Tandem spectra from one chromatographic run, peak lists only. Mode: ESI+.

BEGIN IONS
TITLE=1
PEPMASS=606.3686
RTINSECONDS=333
98.0863 4
103.0347 21
116.0953 13
124.0804 4
158.1599 4
266.9654 4
272.8723 4
275.1424 4
327.1927 5
346.0095 5
353.0185 4
363.2162 4
394.0451 4
411.2255 5
515.0457 4
515.2872 6
517.2719 5
557.3370 5
561.3119 24
562.3305 8
604.2823 4
606.3651 100
END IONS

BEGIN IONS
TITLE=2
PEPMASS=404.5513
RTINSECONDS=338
98.0500 5
110.0688 100
111.0599 12
116.0676 5
130.0582 9
166.0604 4
175.1195 5
251.1428 7
267.0850 5
270.1020 5
271.1677 11
280.1208 6
288.2027 42
302.0121 7
307.7495 5
308.9626 5
324.1437 9
345.0822 4
385.1363 6
386.1452 11
401.2851 42
402.2853 21
END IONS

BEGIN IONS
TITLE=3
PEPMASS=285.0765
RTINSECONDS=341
104.0462 4
117.0525 4
123.0037 4
125.0100 2
126.0020 2
127.0028 5
152.0151 3
165.0116 3
206.2267 1
256.0178 2
256.9283 2
257.0756 6
285.0749 100
END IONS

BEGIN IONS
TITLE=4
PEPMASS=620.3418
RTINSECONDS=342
110.0652 100
114.0146 66
159.9524 79
237.0467 66
303.1123 71
305.1024 75
325.0646 66
335.0002 68
341.1820 79
343.0522 89
363.9474 71
411.2180 84
426.1382 73
458.1899 71
480.0023 91
488.2917 96
496.1857 66
529.2656 77
547.1863 75
575.2943 73
580.3280 86
583.8856 96
END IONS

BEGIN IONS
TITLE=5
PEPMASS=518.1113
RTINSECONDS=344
108.0739 2
109.0450 12
127.0495 7
271.0826 2
273.0866 2
283.0417 3
297.0536 23
298.0672 8
299.0596 12
301.1172 3
315.0649 5
316.0855 2
324.0694 7
325.0475 17
326.0586 5
327.0625 10
342.0746 48
343.0757 7
344.0723 9
345.0717 27
503.2849 2
518.1061 100
END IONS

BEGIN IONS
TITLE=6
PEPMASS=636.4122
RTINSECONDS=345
255.0932 3
283.2592 3
293.0881 5
303.1373 3
309.1864 5
318.0756 3
319.1699 4
323.0887 3
411.2170 3
448.0466 3
497.1484 3
503.3164 3
540.0377 3
548.6091 4
557.0057 4
563.8395 4
591.3633 40
592.3521 14
593.3522 5
596.9037 4
623.2156 3
636.4144 100
END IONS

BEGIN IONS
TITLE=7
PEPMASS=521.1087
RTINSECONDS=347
109.0423 30
110.0369 1
123.0200 3
286.0300 1
287.0373 1
299.0653 2
315.0571 2
317.0708 3
326.0555 2
327.0610 5
329.0593 2
342.0835 2
343.0702 2
344.0732 3
345.0793 28
346.0832 5
347.0702 11
348.0594 2
460.2859 1
518.1104 3
519.1055 8
521.1071 100
END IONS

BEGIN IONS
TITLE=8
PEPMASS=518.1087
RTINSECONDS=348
109.0424 53
127.0484 8
259.0416 4
283.0430 7
297.0543 34
299.0535 15
300.0620 6
308.0378 4
315.0607 6
324.0599 19
325.0515 12
327.0523 18
328.0491 5
341.8827 4
342.0828 30
344.0554 7
344.1357 4
345.0853 47
393.8344 4
430.0266 4
490.8881 4
518.1080 100
END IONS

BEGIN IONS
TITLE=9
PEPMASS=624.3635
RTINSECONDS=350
103.0348 53
133.0819 11
279.1429 5
295.1622 3
309.1884 4
323.1719 7
353.2086 5
367.1921 3
397.2386 4
473.2604 3
503.2943 4
517.2823 3
547.3303 2
559.3237 5
560.3312 4
569.3098 4
587.3336 4
605.3333 100
606.3374 36
607.3356 12
622.3600 88
624.3639 13
END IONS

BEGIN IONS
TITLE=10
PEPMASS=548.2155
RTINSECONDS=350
112.0973 3
114.0268 10
115.0314 3
130.0895 4
144.0635 4
145.0442 3
147.1143 4
302.1492 3
313.0432 7
318.9640 3
323.9916 3
345.1001 3
345.9963 4
374.0730 4
389.1769 100
390.1808 18
391.1904 7
402.1060 20
427.2229 3
452.1850 3
531.2394 4
548.2172 19
END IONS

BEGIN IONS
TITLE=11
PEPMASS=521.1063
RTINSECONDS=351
109.0400 21
110.0618 3
299.0589 8
303.0895 3
309.1308 3
311.0538 3
312.9907 3
315.0700 3
326.0578 6
327.0732 6
328.0592 3
342.0788 9
345.0769 36
346.0771 8
347.0729 6
348.0852 3
387.2997 3
400.7986 3
471.1668 3
518.1224 4
519.1089 6
521.1064 100
END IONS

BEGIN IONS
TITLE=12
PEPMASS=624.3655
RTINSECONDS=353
103.0348 49
133.0892 7
279.1478 3
309.1958 3
323.1743 4
327.1962 3
353.2111 8
354.2131 3
367.1916 3
397.2445 3
411.2140 4
473.2514 3
499.2700 3
503.3140 3
559.3226 6
561.2964 4
587.3190 4
605.3372 100
606.3398 33
607.3355 11
622.3562 65
624.3663 12
END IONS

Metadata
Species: Homo sapiens
Mass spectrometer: micrOTOF-Q II
This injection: material: blood; extract: acetonitrile-methanol (1:1); clinical group: COVID-19 (SARS-CoV-2), hospitalized; method: reverse phase C18, ESI positive, micrOTOF-Q II
Dataset: Randomized clinical trial for the treatment of moderate to severe cases of the disease caused by the new coronavirus-2019 with chloroquine and placebo versus chloroquine and colchicine
